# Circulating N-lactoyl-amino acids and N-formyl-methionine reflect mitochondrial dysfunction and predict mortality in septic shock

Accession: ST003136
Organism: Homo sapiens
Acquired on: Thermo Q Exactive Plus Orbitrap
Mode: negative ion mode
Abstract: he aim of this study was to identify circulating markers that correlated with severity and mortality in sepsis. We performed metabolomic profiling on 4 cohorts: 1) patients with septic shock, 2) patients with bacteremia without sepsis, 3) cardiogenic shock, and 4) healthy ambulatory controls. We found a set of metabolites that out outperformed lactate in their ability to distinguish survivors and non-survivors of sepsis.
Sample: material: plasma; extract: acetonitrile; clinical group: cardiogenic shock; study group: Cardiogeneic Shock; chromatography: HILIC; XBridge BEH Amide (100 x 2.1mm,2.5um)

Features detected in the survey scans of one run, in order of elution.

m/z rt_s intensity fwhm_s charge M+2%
488.193 197 4.3e4 9 - -
243.046 197 3.9e4 12 - -
82.954 198 8.4e5 5 - -
176.039 198 6.9e5 12 - -
162.842 198 5.6e5 15 - -
190.054 198 3.3e5 13 - -
84.951 198 3.2e5 5 - -
315.042 198 2.9e5 17 1 -
135.045 198 2.4e5 13 - -
197.046 198 2.4e5 13 - -
158.939 198 1.9e5 14 - -
245.061 198 1.8e5 9 - -
240.096 198 1.7e5 13 - -
161.009 198 1.1e5 18 - -
184.005 198 1.0e5 8 - -
495.297 198 8.5e4 18 - -
134.037 198 7.4e4 11 - -
159.845 198 6.1e4 14 - -
186.002 198 6.1e4 7 - -
195.103 198 6.0e4 13 - -
300.968 198 5.3e4 21 - -
239.005 198 4.3e4 5 - -
267.992 198 4.2e4 10 - -
279.086 198 3.5e4 10 - -
208.935 199 7.2e5 15 - -
330.919 199 6.8e5 17 1 42
164.058 199 6.8e5 8 1 -
312.908 199 3.0e5 19 1 40
210.932 199 2.9e5 14 - -
276.978 199 2.8e5 14 - -
185.022 199 2.7e5 16 - -
163.040 199 2.6e5 12 - -
200.035 199 2.0e5 7 - -
278.975 199 1.1e5 14 - -
220.061 199 1.0e5 10 - -
199.038 199 9.8e4 7 - -
277.089 199 9.4e4 11 - -
187.019 199 9.1e4 15 - -
209.934 199 9.0e4 13 - -
250.982 199 7.1e4 12 - -
202.032 199 6.6e4 8 - -
277.978 199 5.8e4 8 - -
107.025 199 3.2e4 7 - -
469.141 199 3.2e4 12 - -
211.931 199 2.8e4 6 - -
252.942 200 6.9e5 28 - -
254.939 200 2.7e5 28 - -
234.931 200 1.7e5 28 - -
236.928 200 6.4e4 26 - -
311.912 200 6.1e4 13 - -
250.945 200 4.5e4 15 - -
255.938 200 3.6e4 22 - -
122.036 200 3.3e4 32 - -
112.012 200 3.3e4 5 - -
334.913 200 2.7e4 12 - -
260.918 202 3.7e4 25 - -
434.893 202 3.5e4 16 - -
258.921 203 3.2e5 27 - -
276.932 203 1.5e5 26 - -
329.923 203 1.3e5 18 - -
528.264 203 1.1e5 15 - -
346.092 203 7.4e4 10 - -
172.958 203 6.6e4 25 - -
310.116 203 5.7e4 9 - -
367.055 203 5.5e4 9 - -
259.921 203 5.3e4 32 - -
286.912 203 3.8e4 15 - -
321.001 203 3.2e4 11 - -
336.899 203 2.9e4 21 - -
276.055 204 2.9e5 11 1 -
253.019 204 8.9e4 13 - -
257.925 204 6.6e4 33 - -
385.028 204 3.4e4 9 - -
305.099 204 2.8e4 6 - -
245.078 205 1.8e5 10 - -
162.042 207 7.6e4 11 - -
158.119 207 3.0e4 7 - -
114.031 208 1.4e5 10 - -
193.013 208 1.1e5 9 - -
97.005 208 8.8e4 10 - -
195.010 208 3.8e4 9 - -
305.055 209 4.7e5 9 1 34
248.023 209 8.1e4 13 - -
137.036 209 7.6e4 35 - -
293.055 209 3.0e4 6 - -
277.931 209 2.7e4 19 - -
292.071 210 2.0e5 10 1 32
232.925 210 5.6e4 24 - -
256.094 210 2.9e4 8 - -
217.062 212 6.2e4 14 - -
215.015 213 2.3e5 9 - -
199.954 213 1.4e5 27 1 -
599.321 213 1.0e5 5 - -
200.951 213 9.4e4 28 - -
783.671 213 2.7e4 18 - -
619.289 214 5.1e5 6 1 -
597.305 214 1.5e5 5 - -
621.305 214 1.0e5 6 1 -
217.012 214 8.1e4 9 - -
581.241 214 3.9e4 5 - -
332.077 214 3.8e4 10 - -
595.289 215 3.9e5 5 1 -
180.053 217 1.1e5 10 - -
274.987 217 5.7e4 6 - -
77.016 218 3.0e5 9 - -
293.066 218 5.8e4 8 - -
267.035 218 3.9e4 21 - -
258.975 218 3.4e4 19 - -
327.486 218 2.9e4 19 - -
262.620 219 3.5e5 5 2 -
243.135 219 1.3e5 6 - -
526.248 219 9.1e4 6 - -
302.928 219 5.6e4 30 - -
244.041 219 4.6e4 7 - -
499.656 219 4.5e4 20 - -
282.991 219 4.4e4 6 - -
837.506 219 3.0e4 19 - -
280.993 219 3.0e4 6 - -
197.958 220 2.6e5 28 - -
139.985 220 2.5e5 9 - -
252.088 220 2.1e5 6 - -
197.068 220 1.5e5 11 - -
350.088 220 9.2e4 6 - -
278.938 220 8.6e4 21 - -
335.102 220 7.4e4 9 - -
134.013 220 6.6e4 6 - -
98.036 220 4.5e4 7 - -
164.984 220 4.4e4 14 - -
241.965 220 4.1e4 14 - -
839.337 220 3.8e4 10 - -
476.183 220 3.2e4 6 - -
409.985 220 2.6e4 16 - -
112.004 220 2.6e4 14 - -
241.119 222 3.4e5 10 1 -
838.005 222 9.2e4 10 1 48
611.380 222 8.2e4 6 - -
242.961 222 8.1e4 26 - -
138.988 222 6.6e4 24 - -
328.484 222 5.4e4 20 - -
248.979 222 4.0e4 12 - -
335.135 222 4.0e4 6 - -
138.056 222 3.6e4 12 - -
139.015 222 3.5e4 16 - -
301.932 222 3.0e4 16 - -
299.080 223 7.0e5 5 - -
140.976 223 4.9e5 31 1 97
87.973 223 3.9e5 27 - -
195.976 223 2.8e5 25 - -
89.970 223 2.7e5 29 - -
264.101 223 2.2e5 5 - -
193.979 223 2.2e5 24 - -
301.077 223 2.0e5 5 - -
302.115 223 1.7e5 6 - -
127.015 223 1.6e5 22 - -
197.973 223 1.6e5 22 - -
144.970 223 1.6e5 27 - -
123.949 223 1.4e5 25 - -
127.051 223 1.3e5 9 - -
125.946 223 1.2e5 26 - -
106.923 223 8.7e4 24 - -
126.056 223 8.5e4 9 - -
329.483 223 7.0e4 19 - -
280.236 223 7.0e4 19 - -
836.009 223 6.3e4 7 1 -
315.210 223 5.6e4 9 - -
695.998 223 5.4e4 9 - -
99.926 223 5.1e4 31 - -
944.011 223 4.7e4 20 2 -
354.986 223 3.9e4 15 - -
481.244 224 3.1e5 6 1 -
288.778 224 2.7e5 19 - -
74.940 224 2.5e5 21 - -
159.066 224 2.5e5 11 - -
108.029 224 2.4e5 12 - -
286.115 224 2.3e5 6 2 -
112.015 224 1.7e5 16 - -
123.048 224 1.3e5 15 - -
290.776 224 9.3e4 19 - -
133.061 224 6.5e4 12 - -
330.481 224 6.3e4 20 - -
291.210 224 6.3e4 10 - -
695.332 224 6.3e4 15 - -
157.025 224 5.8e4 7 - -
201.113 224 5.8e4 19 - -
273.146 224 5.7e4 10 - -
301.983 224 5.6e4 7 - -
125.001 224 5.4e4 11 - -
138.020 224 5.3e4 30 - -
836.674 224 4.9e4 5 3 -
498.990 224 4.5e4 21 - -
356.983 224 4.2e4 11 - -
132.030 224 3.6e4 12 - -
317.225 224 3.4e4 9 - -
94.991 224 3.2e4 16 - -
142.051 225 7.0e5 14 1 -
131.035 225 6.7e5 11 1 -
130.974 225 6.2e5 6 - -
307.048 225 5.5e5 5 2 -
112.999 225 5.5e5 14 1 16
145.051 225 4.7e5 10 - -
